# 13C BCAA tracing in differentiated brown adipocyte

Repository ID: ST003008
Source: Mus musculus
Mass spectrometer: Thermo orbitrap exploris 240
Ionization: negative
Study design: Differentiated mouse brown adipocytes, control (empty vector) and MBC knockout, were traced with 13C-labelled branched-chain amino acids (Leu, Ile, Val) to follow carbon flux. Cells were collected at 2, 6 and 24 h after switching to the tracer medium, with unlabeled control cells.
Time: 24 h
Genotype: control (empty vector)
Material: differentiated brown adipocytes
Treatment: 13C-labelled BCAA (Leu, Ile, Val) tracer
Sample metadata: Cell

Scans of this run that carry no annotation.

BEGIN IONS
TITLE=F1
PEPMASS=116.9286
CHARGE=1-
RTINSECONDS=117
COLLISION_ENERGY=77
59.0139 27
71.0139 12
99.9258 306
100.9260 10
116.9286 999
END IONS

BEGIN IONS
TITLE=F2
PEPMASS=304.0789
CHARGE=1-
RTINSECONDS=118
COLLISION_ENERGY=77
61.9883 999
END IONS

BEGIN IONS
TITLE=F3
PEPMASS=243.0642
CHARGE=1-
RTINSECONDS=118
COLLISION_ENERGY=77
59.0140 701
61.9885 661
79.9576 351
80.9654 291
90.0145 199
135.9453 215
159.0352 297
181.1603 215
182.1634 489
188.0422 304
226.1531 999
END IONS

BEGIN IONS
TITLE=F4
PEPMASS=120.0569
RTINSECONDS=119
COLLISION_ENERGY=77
61.9883 146
75.0634 10
76.9703 10
77.9697 14
79.9574 496
89.9654 16
91.0586 126
92.0506 23
93.0344 17
120.0570 999
END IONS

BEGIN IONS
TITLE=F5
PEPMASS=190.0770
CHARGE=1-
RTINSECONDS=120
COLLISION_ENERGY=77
59.0139 40
71.0140 49
101.0416 95
115.9208 28
117.0366 999
146.9589 72
173.0629 22
END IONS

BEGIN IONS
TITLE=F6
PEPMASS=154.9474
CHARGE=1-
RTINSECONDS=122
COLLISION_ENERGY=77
40.0193 8
59.0139 273
75.9623 6
76.9701 212
80.9652 15
85.0043 14
94.9807 30
111.0008 76
111.0814 6
136.9368 7
154.9475 999
END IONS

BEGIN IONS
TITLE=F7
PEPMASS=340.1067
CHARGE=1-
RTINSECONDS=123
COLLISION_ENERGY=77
79.9574 405
94.9809 130
122.9758 999
266.1035 29
340.1064 38
END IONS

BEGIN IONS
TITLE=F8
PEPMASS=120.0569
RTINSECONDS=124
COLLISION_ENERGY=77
61.9884 107
79.9574 796
89.9657 17
91.0586 121
92.0507 50
93.0347 24
120.0570 999
END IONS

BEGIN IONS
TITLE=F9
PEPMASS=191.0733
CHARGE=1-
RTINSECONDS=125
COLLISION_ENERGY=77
59.0138 23
71.0139 55
101.0415 75
117.0365 840
146.9590 20
191.0732 999
END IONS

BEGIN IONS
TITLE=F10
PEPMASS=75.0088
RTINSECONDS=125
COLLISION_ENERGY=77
72.9931 24
75.0088 999
END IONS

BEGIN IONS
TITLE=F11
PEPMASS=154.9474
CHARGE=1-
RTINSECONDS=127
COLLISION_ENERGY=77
59.0139 348
76.9701 224
85.0043 10
94.9806 31
111.0007 62
154.9475 999
END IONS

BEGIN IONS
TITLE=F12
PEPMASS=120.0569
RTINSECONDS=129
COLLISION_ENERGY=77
40.0193 22
61.9884 147
79.9574 957
89.9657 22
91.0586 128
93.0347 129
108.0219 58
120.0570 999
END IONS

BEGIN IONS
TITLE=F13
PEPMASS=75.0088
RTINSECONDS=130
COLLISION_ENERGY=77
72.9933 18
75.0088 999
END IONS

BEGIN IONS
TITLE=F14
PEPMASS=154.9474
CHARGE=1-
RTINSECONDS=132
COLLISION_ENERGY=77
40.0193 8
41.9986 7
59.0139 195
76.9701 220
80.9650 6
85.0043 11
94.9807 27
111.0008 60
136.9371 6
154.9475 999
END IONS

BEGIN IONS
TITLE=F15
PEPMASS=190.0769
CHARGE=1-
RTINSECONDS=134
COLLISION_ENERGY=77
59.0140 26
71.0139 64
79.9574 131
101.0416 92
117.0366 999
124.0074 29
146.9589 51
END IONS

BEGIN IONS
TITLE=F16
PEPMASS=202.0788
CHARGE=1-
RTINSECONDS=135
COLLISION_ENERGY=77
59.0139 74
121.0296 999
END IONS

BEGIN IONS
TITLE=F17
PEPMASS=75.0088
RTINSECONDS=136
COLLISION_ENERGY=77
72.9932 20
75.0088 999
END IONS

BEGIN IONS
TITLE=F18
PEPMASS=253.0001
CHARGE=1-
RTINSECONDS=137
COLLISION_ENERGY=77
57.9757 105
59.0139 60
61.9883 36
79.9573 98
96.9601 297
132.9963 119
170.9969 999
179.0356 24
END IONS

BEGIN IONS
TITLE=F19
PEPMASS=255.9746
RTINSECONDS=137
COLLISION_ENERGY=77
61.9884 43
79.9574 89
96.9601 269
155.9470 45
164.1081 48
170.9969 999
END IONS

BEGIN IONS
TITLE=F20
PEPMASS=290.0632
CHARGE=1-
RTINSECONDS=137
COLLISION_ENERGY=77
61.9884 999
END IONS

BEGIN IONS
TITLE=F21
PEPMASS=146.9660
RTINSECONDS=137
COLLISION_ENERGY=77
45.9935 33
61.9884 999
END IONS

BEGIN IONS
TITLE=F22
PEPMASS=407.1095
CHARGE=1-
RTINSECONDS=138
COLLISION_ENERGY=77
59.0140 30
61.9883 47
91.0191 24
93.0348 38
106.0424 79
107.0503 441
108.0216 85
121.0296 138
124.0020 27
138.0324 22
179.0350 999
227.0679 34
END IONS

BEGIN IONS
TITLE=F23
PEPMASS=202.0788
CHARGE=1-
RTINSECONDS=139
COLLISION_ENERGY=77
59.0139 70
121.0296 999
END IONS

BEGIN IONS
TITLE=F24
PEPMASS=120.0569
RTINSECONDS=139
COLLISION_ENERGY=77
40.0193 48
45.9935 31
61.9884 736
76.9701 21
79.9574 999
80.0269 23
91.0585 52
93.0346 325
108.0218 150
120.0571 369
END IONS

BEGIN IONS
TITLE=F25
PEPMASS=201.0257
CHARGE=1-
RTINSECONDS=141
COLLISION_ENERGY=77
59.0138 60
121.0296 999
END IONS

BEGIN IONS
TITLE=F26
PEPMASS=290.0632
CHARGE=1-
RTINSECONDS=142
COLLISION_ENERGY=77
61.9884 999
END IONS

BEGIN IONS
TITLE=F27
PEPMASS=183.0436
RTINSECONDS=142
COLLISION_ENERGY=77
61.9883 15
68.9959 33
75.0556 15
79.9574 584
80.9653 73
94.0299 16
106.9810 109
112.9858 45
117.0661 22
119.0818 37
124.0075 31
183.0438 999
END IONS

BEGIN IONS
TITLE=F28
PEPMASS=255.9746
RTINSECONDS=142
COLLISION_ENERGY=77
57.9757 23
59.0139 22
61.9884 45
79.9575 103
96.9602 259
154.9477 21
155.9470 40
164.1081 61
170.9970 999
END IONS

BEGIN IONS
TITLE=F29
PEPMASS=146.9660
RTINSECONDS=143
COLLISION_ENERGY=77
45.9935 27
61.9884 999
END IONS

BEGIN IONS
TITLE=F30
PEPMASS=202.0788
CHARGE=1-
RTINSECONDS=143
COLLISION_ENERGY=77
59.0139 74
121.0296 999
END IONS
